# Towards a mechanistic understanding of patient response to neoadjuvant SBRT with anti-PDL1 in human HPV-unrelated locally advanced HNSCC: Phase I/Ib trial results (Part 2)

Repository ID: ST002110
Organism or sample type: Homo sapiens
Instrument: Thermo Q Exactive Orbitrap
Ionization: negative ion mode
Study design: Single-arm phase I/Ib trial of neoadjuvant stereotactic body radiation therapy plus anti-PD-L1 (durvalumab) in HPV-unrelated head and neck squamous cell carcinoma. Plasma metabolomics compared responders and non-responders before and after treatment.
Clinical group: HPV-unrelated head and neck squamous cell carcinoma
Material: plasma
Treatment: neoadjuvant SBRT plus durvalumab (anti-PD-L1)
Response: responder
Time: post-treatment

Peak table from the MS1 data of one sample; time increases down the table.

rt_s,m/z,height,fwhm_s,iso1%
105,110.035,1.4e5,43,-
105,82.040,1.3e5,8,-
105,148.050,1.2e5,4,-
105,72.008,1.0e5,56,-
105,255.233,9.7e4,30,-
105,387.185,9.2e4,1,-
105,185.081,8.6e4,3,-
105,200.128,8.5e4,3,-
105,198.022,6.8e4,1,-
105,87.018,6.7e4,52,-
105,159.066,6.0e4,3,-
105,151.050,5.5e4,2,-
105,135.055,3.1e4,4,-
105,111.055,3.0e4,3,-
105,294.812,2.7e4,20,-
105,511.254,2.5e4,1,-
106,221.094,2.2e5,1,-
106,289.165,1.2e5,2,-
106,415.197,7.5e4,1,-
106,168.102,6.0e4,1,-
106,165.055,5.2e4,1,-
106,102.955,4.1e4,1,-
106,215.002,1.9e5,1,-
106,707.328,1.8e5,1,-
106,199.006,1.8e5,1,-
106,192.082,1.6e5,2,-
106,421.148,1.5e5,1,-
106,512.268,1.3e5,1,32
106,389.137,1.3e5,2,-
106,148.039,1.2e5,2,-
106,331.176,9.5e4,2,-
106,114.933,6.0e4,45,-
106,92.973,3.7e4,9,-
106,585.291,1.1e5,1,-
106,473.145,1.1e5,2,-
106,271.155,8.3e4,5,-
106,613.359,5.7e4,1,-
106,509.238,5.5e4,3,-
106,199.090,5.2e4,2,-
106,459.166,5.1e4,2,-
106,394.053,4.9e4,2,-
106,192.926,3.7e4,7,-
106,112.039,2.9e4,66,-
107,291.079,1.1e5,2,-
107,351.052,7.8e4,2,-
107,328.162,6.9e4,2,-
107,231.416,6.9e4,2,-
107,315.085,6.8e4,2,-
107,565.301,4.7e4,3,-
107,283.155,3.7e4,4,-
107,122.023,3.6e4,5,-
107,313.127,2.0e5,2,-
107,230.831,1.3e5,1,-
107,389.113,1.1e5,2,-
107,413.200,1.0e5,2,-
107,217.017,1.0e5,2,-
107,213.022,8.3e4,2,-
107,417.213,7.9e4,2,-
107,537.178,7.5e4,1,-
107,627.374,6.9e4,2,-
107,103.074,6.8e4,2,-
107,561.222,6.7e4,1,-
107,277.129,6.1e4,3,-
107,446.291,6.0e4,2,-
107,177.077,4.3e4,5,-
107,501.211,4.0e4,1,-
107,234.975,3.8e4,2,-
107,568.320,3.0e4,3,-
107,141.054,2.7e4,6,-
107,294.619,1.5e5,1,-
107,331.049,1.3e5,2,-
107,315.076,9.2e4,2,-
107,464.301,7.6e4,2,-
107,429.069,6.4e4,2,-
107,333.049,3.8e4,1,-
107,196.842,3.5e4,5,-
108,248.080,2.2e5,2,-
108,201.112,2.0e5,2,-
108,259.028,1.8e5,1,-
108,187.009,1.4e5,3,-
108,301.095,1.3e5,5,-
108,300.043,1.1e5,3,-
108,141.091,9.2e4,2,-
108,549.186,9.1e4,1,-
108,334.047,8.6e4,2,-
108,321.147,7.7e4,1,-
108,301.041,6.8e4,3,-
108,234.976,6.4e4,3,-
108,235.974,6.0e4,2,-
108,754.488,6.0e4,1,-
108,497.276,5.7e4,1,-
108,493.244,5.6e4,2,-
108,345.104,5.4e4,2,-
108,377.021,5.1e4,4,-
108,318.929,3.7e4,2,-
108,159.938,2.8e4,5,-
108,135.970,2.6e4,6,-
108,180.102,2.1e5,1,-
108,146.960,1.8e5,5,-
108,221.066,1.6e5,5,-
108,172.993,1.3e5,5,-
108,164.926,1.2e5,4,-
108,371.189,9.9e4,1,-
108,353.032,5.5e4,3,-
108,118.925,5.0e4,17,-
108,177.967,4.3e4,52,-
108,193.926,2.8e4,2,-
108,416.090,2.5e4,2,-
108,158.977,1.5e5,2,-
108,457.151,1.4e5,2,28
108,345.050,1.2e5,8,-
108,363.061,7.7e4,3,-
108,223.096,6.3e4,2,-
108,133.065,5.7e4,2,-
108,166.923,4.1e4,4,-
108,146.922,3.8e4,1,-
108,160.938,3.6e4,12,-
108,92.973,3.1e4,2,-
108,209.085,2.8e4,2,-
108,101.034,2.5e4,4,-
108,108.055,2.4e4,4,-
108,76.968,2.3e4,2,-
108,355.029,2.2e4,2,-
108,136.931,2.2e4,2,-
108,139.050,2.1e4,10,-
108,207.942,2.1e4,3,-
108,104.017,1.9e4,3,-
108,342.000,1.8e4,3,-
109,101.059,1.1e5,4,-
109,567.317,8.5e4,3,-
109,115.919,8.5e4,6,-
109,183.102,8.4e4,8,-
109,198.022,7.7e4,2,-
109,330.032,7.0e4,1,-
109,122.032,6.6e4,3,-
109,73.028,6.6e4,7,-
109,144.922,6.4e4,5,-
109,357.051,6.0e4,1,-
109,222.120,4.6e4,2,-
109,71.012,3.4e4,7,-
109,205.086,2.6e4,2,-
109,93.000,2.4e4,2,-
109,433.095,2.0e4,2,-
109,110.043,1.9e4,9,-
109,449.140,1.4e4,2,-
109,163.112,2.2e5,1,-
109,297.134,1.8e5,2,-
109,443.123,1.4e5,3,-
109,397.205,1.2e5,1,-
109,357.155,1.2e5,2,-
109,427.216,7.2e4,1,-
109,590.346,3.1e4,7,-
109,347.162,2.9e4,1,-
109,236.979,2.6e4,2,-
109,198.839,1.9e4,3,-
109,498.289,1.2e5,2,-
109,395.147,4.9e4,2,-
109,581.246,4.2e4,2,-
109,422.167,3.9e4,2,-
109,459.096,3.9e4,2,-
109,181.086,2.6e4,4,-
109,397.127,2.1e4,2,-
110,167.085,1.1e5,1,-
110,220.941,8.0e4,1,-
110,319.191,7.8e4,1,-
110,183.138,6.9e4,2,-
110,153.867,4.9e4,4,-
110,197.807,4.9e4,2,-
110,135.893,4.6e4,9,-
110,363.943,4.2e4,4,-
110,339.002,3.4e4,3,-
110,165.091,3.4e4,2,-
110,237.113,3.3e4,2,-
110,401.916,3.2e4,3,-
110,365.939,2.9e4,4,-
110,317.160,2.6e4,2,-
110,399.919,2.5e4,4,-
110,158.911,2.3e4,9,-
110,137.891,2.1e4,5,-
110,231.160,1.8e4,5,-
110,399.220,1.6e4,1,-
110,244.908,1.5e5,2,-
110,246.905,1.4e5,2,-
110,136.890,1.4e5,4,-
110,195.102,3.4e4,5,-
110,76.968,2.5e4,3,-
110,295.155,2.5e4,3,-
110,132.899,2.2e4,4,-
110,232.028,1.5e4,8,-
110,146.024,2.2e5,4,-
110,507.223,2.2e5,2,-
110,320.032,1.4e5,2,13
110,222.125,1.3e5,9,-
110,253.108,1.3e5,2,-
110,188.071,1.3e5,2,-
110,300.100,1.2e5,6,-
110,343.213,1.2e5,4,18
110,160.934,1.1e5,6,-
110,443.170,7.5e4,2,-
110,747.377,5.4e4,2,-
110,297.119,4.1e4,9,-
110,123.901,3.7e4,8,-
110,265.093,3.3e4,5,-
110,240.095,3.2e4,2,-
110,276.058,3.1e4,2,-
110,775.408,2.7e4,2,-
110,99.924,2.7e4,5,-
110,492.129,2.4e4,2,-
110,167.107,2.0e4,3,-
110,301.202,2.0e4,6,-
110,171.831,1.4e4,4,-
110,526.315,1.4e4,4,-
110,281.248,1.3e4,10,-
111,564.330,1.3e5,7,25
111,425.158,8.7e4,2,-
111,530.302,7.6e4,4,32
111,223.118,6.2e4,10,-
111,578.346,6.0e4,7,-
111,443.141,5.4e4,8,-
111,208.109,5.2e4,7,-
111,132.867,5.0e4,5,-
111,319.176,4.7e4,2,-
111,297.065,3.9e4,5,-
111,376.097,3.5e4,1,-
111,251.128,3.1e4,6,-
111,287.186,3.1e4,2,-
111,608.318,2.9e4,3,-
111,99.044,2.9e4,5,-
111,168.102,2.8e4,4,-
111,209.102,2.7e4,8,-
111,313.119,2.2e4,2,-
111,305.032,2.1e4,5,-
111,253.093,2.1e4,5,-
111,167.836,2.1e4,6,-
111,165.055,2.0e4,6,-
111,111.055,2.0e4,9,-
111,335.021,1.9e4,4,-
111,604.362,1.6e4,6,-
111,119.034,1.4e4,4,-
111,125.899,1.4e4,6,-
111,158.126,1.4e4,5,-
111,94.924,1.2e4,6,-
111,290.197,1.2e5,2,-
111,272.187,5.4e4,2,-
112,289.166,1.6e5,2,-
112,249.113,4.1e4,2,-
112,281.139,2.7e4,2,-
112,134.023,1.5e4,2,-
112,149.060,1.1e5,4,-
112,283.104,9.1e4,9,-
112,373.187,5.8e4,3,-
112,211.133,4.7e4,2,-
112,253.144,4.6e4,4,-
112,583.256,4.5e4,2,-
112,361.205,3.9e4,2,-
112,135.944,3.9e4,9,-
112,209.081,2.7e4,3,-
112,297.171,2.1e4,6,-
112,431.228,2.1e4,2,-
112,532.298,2.0e4,5,-
112,209.118,1.8e4,7,-
112,137.939,1.7e4,8,-
112,104.952,1.0e4,3,-
113,517.229,1.5e5,2,28
113,165.040,1.5e5,2,-
113,259.155,7.9e4,3,-
113,182.988,6.8e4,2,-
113,225.062,4.7e4,2,-
113,102.955,4.4e4,8,-
113,636.349,1.7e4,5,-
113,92.926,1.3e4,5,-
113,288.182,9.3e3,3,-
113,197.118,1.3e5,2,-
113,237.098,1.1e5,10,-
113,359.066,5.5e4,8,-
113,558.333,4.2e4,7,26
113,115.002,4.1e4,13,-
113,295.086,3.5e4,8,-
113,169.122,3.5e4,2,-
113,94.979,1.8e4,8,-
113,579.349,1.6e4,6,-
113,405.267,1.6e4,6,-
113,273.075,1.5e4,3,-
113,508.339,1.5e4,6,-
113,775.597,1.4e4,6,-
113,226.144,1.4e4,3,-
113,167.070,1.3e4,2,-
113,377.290,1.2e4,12,-
113,389.274,1.2e4,12,-
113,349.203,1.2e4,2,-
113,347.046,1.1e4,2,-
113,858.678,1.0e4,6,-
113,163.075,4.5e4,5,-
113,748.568,3.3e4,7,-
113,223.028,3.3e4,3,-
113,225.149,2.7e4,2,-
113,237.034,2.2e4,2,-
113,343.177,1.9e4,3,-
113,419.151,1.9e4,8,-
113,154.061,1.1e4,8,-
114,449.254,7.0e4,2,-
114,254.176,6.2e4,3,-
114,345.192,4.4e4,3,-
114,227.165,3.8e4,2,-
114,745.550,1.7e4,12,52
114,805.578,1.7e4,15,-
114,189.094,8.9e3,2,-
114,240.160,1.5e5,4,14
114,138.018,1.5e5,3,-
114,566.346,1.4e5,3,30
114,273.134,9.0e4,2,-
114,580.362,7.2e4,3,31
114,161.099,6.4e4,8,-
114,325.166,4.4e4,2,-
114,197.807,4.0e4,4,-
114,195.810,2.9e4,4,-
114,327.217,1.9e4,7,-
114,199.804,1.7e4,5,-
115,453.190,1.5e5,2,-
115,263.129,1.4e5,2,-
115,201.149,7.7e4,3,-
115,485.200,6.2e4,2,-
115,315.181,3.1e4,2,-
115,392.976,2.4e4,2,-
115,819.592,8.4e3,10,-
115,871.690,7.9e3,5,-
115,853.578,7.6e3,4,-
115,403.288,6.9e3,8,-
115,194.015,9.7e4,2,-
116,219.105,9.6e4,2,-
116,283.264,4.4e4,11,22
116,556.324,3.1e4,2,-
116,79.955,2.1e4,2,-
116,241.181,2.0e4,3,-
116,221.103,1.9e4,6,-
116,125.096,1.6e4,3,-
116,168.029,1.5e4,3,-
116,259.191,1.4e4,5,-
116,407.265,1.2e4,14,-
116,313.202,8.5e3,6,-
116,216.853,7.2e3,3,-
116,351.203,1.7e5,10,18
116,150.001,1.3e5,2,-
116,595.289,1.3e5,2,-
116,333.207,1.1e5,2,-
116,802.560,1.1e5,15,52
116,453.271,7.2e4,42,24
116,747.566,7.2e4,8,-
116,826.560,7.1e4,11,42
116,365.164,6.9e4,12,19
116,816.576,5.5e4,13,54
116,761.581,5.1e4,7,39
116,830.592,4.6e4,16,54
116,840.576,3.2e4,13,55
116,828.575,3.1e4,13,44
116,357.122,2.9e4,8,-
116,83.049,2.8e4,2,-
116,844.606,2.6e4,15,45
116,429.180,2.5e4,12,-
116,103.002,2.5e4,12,-
116,411.169,2.2e4,12,-
116,842.590,1.8e4,15,-
116,857.674,1.7e4,7,-
116,852.575,1.6e4,6,-
116,855.595,1.3e4,15,77
116,581.239,1.2e4,2,-
116,759.565,1.1e4,6,-
116,267.109,9.9e3,4,-
116,850.561,9.5e3,4,-
116,443.195,9.0e3,7,-
116,391.289,8.5e3,6,-
116,733.550,8.2e3,8,-
116,444.142,7.6e3,5,-
117,401.218,1.9e5,2,24
117,129.091,1.5e5,5,7
117,213.113,7.5e4,2,-
117,256.192,6.5e4,2,-
117,239.067,6.4e4,2,-
117,242.148,1.6e4,3,-
117,468.289,1.3e4,15,-
117,371.138,1.3e4,11,-
117,360.102,1.3e5,2,-
117,141.091,9.0e4,3,-
117,255.160,6.7e4,4,-
117,279.164,6.2e4,3,-
117,283.191,4.4e4,7,19
118,480.309,1.0e5,5,28
118,309.174,1.0e5,2,-
118,557.320,4.3e4,5,-
118,152.034,3.1e4,3,-
118,608.318,2.5e4,3,26
118,612.261,2.3e4,4,-
118,272.187,1.6e4,2,-
118,622.333,1.1e4,3,-
118,530.302,1.5e5,3,27
118,305.215,9.4e4,2,-
118,215.165,9.4e4,2,-
118,433.236,8.2e4,3,23
118,597.305,7.5e4,2,-
118,589.303,6.5e4,2,-
